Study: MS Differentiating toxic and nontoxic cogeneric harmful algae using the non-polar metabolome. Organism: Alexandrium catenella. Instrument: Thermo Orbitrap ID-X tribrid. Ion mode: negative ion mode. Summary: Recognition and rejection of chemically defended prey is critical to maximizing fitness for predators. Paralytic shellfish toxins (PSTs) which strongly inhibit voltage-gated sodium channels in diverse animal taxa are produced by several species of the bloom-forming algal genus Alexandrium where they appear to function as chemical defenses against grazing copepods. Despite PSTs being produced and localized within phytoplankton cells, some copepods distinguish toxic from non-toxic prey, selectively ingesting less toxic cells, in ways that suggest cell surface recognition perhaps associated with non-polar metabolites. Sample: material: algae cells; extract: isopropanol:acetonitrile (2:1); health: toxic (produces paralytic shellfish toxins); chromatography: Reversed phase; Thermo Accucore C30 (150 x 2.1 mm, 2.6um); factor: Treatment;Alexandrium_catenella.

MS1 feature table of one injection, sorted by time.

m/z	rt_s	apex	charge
1226.844	417	9.3e4	1
919.640	417	9.1e4	1
927.694	417	2.6e5	1
300.098	417	1.2e5	-
943.680	417	9.0e4	1
405.071	418	9.8e4	-
884.720	418	3.0e5	1
419.032	418	1.1e5	-
1314.993	418	8.3e4	1
248.961	419	2.5e5	-
1003.746	419	1.1e5	1
180.973	419	7.8e4	-
1431.949	420	1.0e5	1
767.599	420	2.5e5	1
241.011	420	9.2e4	-
351.008	420	8.5e4	-
1073.836	420	8.5e4	1
1087.852	420	8.3e4	-
1537.900	421	1.9e5	1
1029.762	421	1.4e5	1
1765.443	421	1.3e5	1
944.735	421	8.8e4	-
919.667	421	2.4e5	1
1121.750	421	1.7e5	1
967.746	421	1.4e5	1
993.762	422	3.3e5	1
665.620	422	1.7e5	-
1244.951	422	1.4e5	1
981.741	422	1.3e5	1
712.646	422	8.6e4	1
945.683	423	2.8e5	1
748.403	423	2.1e5	-
1185.784	423	1.8e5	1
1007.757	423	7.7e4	1
1379.896	423	2.7e5	1
975.751	423	1.3e5	1
1696.152	423	8.6e4	1
1173.781	424	1.2e5	1
1437.869	424	1.1e5	1
1274.816	424	1.1e5	-
1231.840	425	2.6e5	1
1840.463	425	1.8e5	1
1839.461	425	9.7e4	-
831.636	425	1.6e5	1
953.731	425	1.6e5	1
759.760	425	9.0e4	1
1273.812	425	8.3e4	-
1215.888	426	8.4e4	1
1596.119	426	3.9e5	1
958.751	426	1.8e5	1
1290.936	426	1.3e5	1
1260.854	426	1.3e5	1
1259.851	426	9.8e4	-
449.023	426	9.5e4	-
979.746	427	3.7e5	1
561.036	427	9.0e4	-
1102.776	427	7.9e4	-
713.574	427	4.4e5	1
712.578	427	1.2e5	-
1355.896	428	4.4e5	1
609.594	428	2.6e5	1
1060.804	428	1.6e5	1
1343.024	428	1.1e5	1
1914.481	428	1.3e5	1
907.725	428	1.2e5	1
1107.788	428	1.0e5	-
401.005	428	8.5e4	-
248.961	429	4.0e5	-
437.043	430	9.6e4	-
1037.780	430	3.3e5	1
913.657	430	2.5e5	1
180.973	430	1.7e5	-
257.052	430	1.6e5	-
479.091	431	1.3e5	-
1007.756	432	3.0e5	1
955.725	432	2.4e5	1
1381.912	432	1.1e5	1
1041.720	433	8.0e4	1
316.948	433	1.0e5	-
922.402	434	3.5e5	1
1465.900	434	3.0e5	1
158.975	434	2.8e5	-
958.751	434	1.1e5	1
337.029	434	9.0e4	-
1011.571	435	1.5e5	1
593.082	436	8.9e4	-
1624.150	437	3.7e5	1
1433.944	438	2.2e5	1
1139.799	439	1.6e5	1
1383.927	440	3.8e5	1
776.434	440	1.1e5	-
1371.056	440	9.8e4	1
740.678	440	8.0e4	-
1067.736	440	9.2e4	1
1062.820	441	4.0e5	1
955.725	441	7.7e4	-
941.688	441	9.4e4	1
1409.943	442	1.3e5	1
935.756	442	1.3e5	1
1570.077	443	2.2e5	1
1039.796	444	1.1e5	1
1213.867	444	1.7e5	1
1187.851	444	1.2e5	1
967.704	447	2.4e5	1
231.932	447	1.9e5	-
1588.085	449	1.7e5	1
1411.959	450	2.2e5	1
1453.932	450	2.7e5	1
1569.980	450	1.1e5	1
1479.088	450	8.2e4	1
880.740	451	8.4e4	1
218.989	452	1.0e5	-
1488.054	452	1.7e5	1
950.433	452	1.6e5	1
158.975	452	1.5e5	-
351.008	452	8.6e4	-
1635.166	453	7.6e4	1
593.082	454	8.4e4	-
1598.109	455	1.6e5	1
1399.966	457	1.3e5	1
1435.992	459	1.9e5	1
969.719	459	1.0e5	1
995.735	459	1.5e5	-
1616.116	462	2.9e5	1
1502.070	462	1.1e5	1
1695.041	462	9.9e4	1
1021.751	465	1.7e5	1
995.735	465	2.5e5	1
1516.086	467	8.4e4	1
1427.998	471	4.4e5	1
384.935	471	1.0e5	-
158.975	471	1.0e5	-
351.008	471	8.9e4	-
303.057	474	1.1e5	-
921.719	475	3.0e5	1
895.704	476	9.5e4	1
317.018	477	7.6e4	-
747.609	478	3.9e5	1
368.999	478	8.3e4	-
844.595	480	1.0e5	-
811.464	480	8.1e4	-
975.533	480	7.9e4	-
158.975	480	7.8e4	-
1390.008	481	1.4e5	1
452.923	481	1.0e5	-
697.048	482	8.1e4	-
351.008	482	7.7e4	-
1227.861	484	1.2e5	1
401.005	484	8.1e4	-
844.595	486	1.6e5	1
1456.029	486	3.5e5	1
355.019	487	1.7e5	-
244.986	488	8.3e4	-
1075.798	490	8.2e4	1
341.004	490	1.6e5	-
583.038	492	1.0e5	-
368.999	492	7.8e4	-
384.935	493	1.5e5	-
452.923	493	9.6e4	-
351.008	493	9.4e4	-
363.024	494	8.4e4	-
257.052	495	3.1e5	-
300.098	495	9.2e4	-
975.766	495	1.1e5	1
949.751	497	3.2e5	1
300.102	499	1.1e5	-
479.091	500	1.5e5	-
437.043	500	1.1e5	-
351.008	500	8.1e4	-
551.034	501	9.8e4	-
383.014	501	8.2e4	-
529.031	501	7.8e4	-
401.005	502	1.0e5	-
1466.973	502	1.0e5	-
358.994	502	1.3e5	-
316.948	503	3.3e5	-
384.935	503	1.9e5	-
452.923	503	1.8e5	-
158.975	504	9.3e4	-
519.027	504	1.2e5	-
365.004	504	9.5e4	-
368.999	504	8.9e4	-
312.992	504	7.9e4	-
451.002	505	8.8e4	-
236.996	505	8.4e4	-
545.043	505	8.0e4	-
226.995	505	1.1e5	-
433.048	505	8.2e4	-
405.071	506	1.3e5	-
194.989	506	8.4e4	-
257.052	507	2.9e5	-
303.057	507	1.0e5	-
359.065	507	9.3e4	-
875.735	508	2.3e5	1
849.719	509	1.2e5	1
259.002	512	1.5e5	-
1666.961	512	8.9e4	-
305.023	512	8.7e4	-
276.992	514	1.1e5	-
601.029	514	1.1e5	-
